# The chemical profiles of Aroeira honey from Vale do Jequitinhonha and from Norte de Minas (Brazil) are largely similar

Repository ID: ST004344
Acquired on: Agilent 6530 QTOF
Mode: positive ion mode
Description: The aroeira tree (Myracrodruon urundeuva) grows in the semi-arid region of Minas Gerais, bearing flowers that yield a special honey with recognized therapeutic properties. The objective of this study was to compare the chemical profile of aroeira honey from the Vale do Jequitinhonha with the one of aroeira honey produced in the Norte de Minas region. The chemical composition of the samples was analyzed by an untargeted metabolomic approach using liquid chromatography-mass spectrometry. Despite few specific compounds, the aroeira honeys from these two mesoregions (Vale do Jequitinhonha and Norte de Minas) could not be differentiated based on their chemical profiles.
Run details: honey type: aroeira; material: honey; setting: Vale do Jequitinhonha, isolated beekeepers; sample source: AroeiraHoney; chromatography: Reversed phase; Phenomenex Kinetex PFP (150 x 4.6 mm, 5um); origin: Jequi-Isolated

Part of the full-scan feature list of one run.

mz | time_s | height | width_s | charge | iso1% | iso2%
397.327 | 92 | 1.1e3 | 7 | - | - | -
255.271 | 92 | 1.1e3 | 3 | - | - | -
141.961 | 92 | 8.4e2 | 3 | - | - | -
329.172 | 93 | 1.3e3 | 8 | - | - | -
273.219 | 93 | 1.1e3 | 5 | - | - | -
124.962 | 93 | 9.2e2 | 10 | - | - | -
135.081 | 93 | 8.8e2 | 17 | - | - | -
271.207 | 94 | 1.1e3 | 10 | - | - | -
309.120 | 94 | 8.7e2 | 5 | - | - | -
122.967 | 95 | 2.4e3 | 22 | - | - | -
414.269 | 95 | 1.9e3 | 20 | 1 | 30 | -
263.235 | 95 | 9.1e2 | 10 | - | - | -
353.301 | 95 | 1.1e3 | 4 | - | - | -
168.950 | 95 | 1.1e3 | 10 | - | - | -
154.974 | 95 | 9.5e2 | 12 | - | - | -
241.944 | 96 | 2.2e3 | 55 | - | - | -
297.238 | 96 | 1.2e3 | 4 | - | - | -
133.064 | 97 | 9.4e2 | 10 | - | - | -
104.009 | 97 | 1.9e3 | 46 | - | - | -
331.318 | 97 | 1.0e3 | 6 | - | - | -
106.991 | 97 | 9.8e2 | 9 | - | - | -
110.009 | 98 | 1.4e3 | 11 | - | - | -
104.958 | 98 | 1.0e3 | 4 | - | - | -
188.880 | 98 | 8.5e2 | 6 | - | - | -
118.086 | 98 | 2.4e3 | 54 | - | - | -
110.071 | 98 | 2.0e3 | 14 | - | - | -
295.261 | 98 | 1.1e3 | 4 | - | - | -
236.147 | 98 | 8.6e2 | 8 | - | - | -
154.978 | 99 | 1.2e3 | 4 | - | - | -
120.907 | 100 | 1.0e3 | 7 | - | - | -
150.111 | 100 | 8.4e2 | 19 | - | - | -
152.980 | 100 | 1.7e3 | 32 | - | - | -
102.944 | 100 | 1.2e3 | 14 | - | - | -
234.911 | 100 | 8.6e2 | 4 | - | - | -
141.002 | 101 | 1.6e3 | 63 | - | - | -
273.221 | 101 | 8.3e2 | 10 | - | - | -
218.932 | 101 | 1.0e3 | 6 | - | - | -
309.124 | 101 | 9.5e2 | 8 | - | - | -
116.931 | 102 | 1.3e3 | 22 | - | - | -
441.802 | 102 | 1.1e3 | 22 | - | - | -
156.927 | 102 | 1.0e3 | 3 | - | - | -
198.930 | 102 | 1.1e3 | 27 | - | - | -
207.032 | 102 | 1.0e3 | 21 | - | - | -
255.268 | 102 | 8.3e2 | 10 | - | - | -
122.097 | 103 | 2.2e3 | 4 | - | - | -
109.944 | 103 | 1.9e3 | 5 | - | - | -
382.148 | 103 | 1.8e3 | 48 | - | - | -
125.926 | 103 | 1.3e3 | 3 | - | - | -
121.101 | 103 | 1.1e3 | 7 | - | - | -
353.301 | 103 | 1.0e3 | 8 | - | - | -
297.242 | 103 | 1.4e3 | 13 | - | - | -
445.796 | 104 | 9.7e2 | 36 | - | - | -
188.878 | 104 | 8.6e2 | 6 | - | - | -
124.040 | 104 | 8.5e2 | 4 | - | - | -
371.316 | 104 | 1.0e3 | 20 | - | - | -
216.941 | 105 | 1.2e3 | 6 | - | - | -
924.014 | 105 | 1.1e3 | 6 | - | - | -
111.117 | 106 | 8.7e2 | 9 | - | - | -
154.974 | 106 | 1.2e3 | 6 | - | - | -
112.999 | 106 | 8.5e2 | 9 | - | - | -
122.054 | 107 | 1.6e3 | 20 | - | - | -
122.968 | 108 | 2.0e3 | 29 | - | - | -
102.128 | 108 | 1.3e3 | 4 | - | - | -
157.008 | 108 | 8.6e2 | 18 | - | - | -
107.070 | 109 | 1.1e3 | 3 | - | - | -
429.241 | 109 | 1.0e3 | 24 | - | - | -
137.965 | 110 | 9.0e2 | 5 | - | - | -
217.111 | 110 | 8.7e2 | 7 | - | - | -
160.111 | 110 | 8.4e2 | 10 | - | - | -
141.959 | 111 | 1.1e3 | 15 | - | - | -
331.318 | 111 | 8.7e2 | 6 | - | - | -
113.058 | 111 | 1.0e3 | 7 | - | - | -
419.315 | 113 | 1.4e3 | 13 | - | - | -
102.943 | 113 | 1.1e3 | 3 | - | - | -
137.132 | 113 | 8.3e2 | 13 | - | - | -
137.963 | 113 | 1.1e3 | 13 | - | - | -
250.880 | 113 | 8.9e2 | 3 | - | - | -
144.101 | 114 | 8.3e2 | 17 | - | - | -
234.149 | 114 | 1.8e3 | 12 | - | - | -
250.085 | 114 | 1.3e3 | 19 | - | - | -
154.976 | 114 | 9.7e2 | 3 | - | - | -
142.947 | 114 | 8.5e2 | 11 | - | - | -
392.288 | 115 | 1.2e3 | 12 | - | - | -
188.881 | 115 | 8.5e2 | 12 | - | - | -
116.931 | 115 | 1.5e3 | 12 | - | - | -
167.035 | 115 | 1.5e3 | 8 | - | - | -
134.941 | 115 | 1.0e3 | 26 | - | - | -
109.029 | 116 | 1.7e3 | 6 | - | - | -
331.322 | 116 | 8.3e2 | 11 | - | - | -
240.943 | 116 | 2.4e3 | 66 | - | - | -
236.148 | 116 | 8.8e2 | 10 | - | - | -
113.944 | 116 | 8.4e2 | 7 | - | - | -
181.984 | 117 | 8.6e2 | 10 | - | - | -
393.301 | 117 | 1.8e3 | 5 | - | - | -
125.927 | 117 | 1.3e3 | 3 | - | - | -
309.123 | 117 | 1.0e3 | 24 | - | - | -
150.112 | 117 | 1.0e3 | 11 | - | - | -
223.065 | 117 | 9.5e2 | 9 | - | - | -
123.045 | 117 | 9.0e2 | 3 | - | - | -
133.065 | 117 | 8.7e2 | 20 | - | - | -
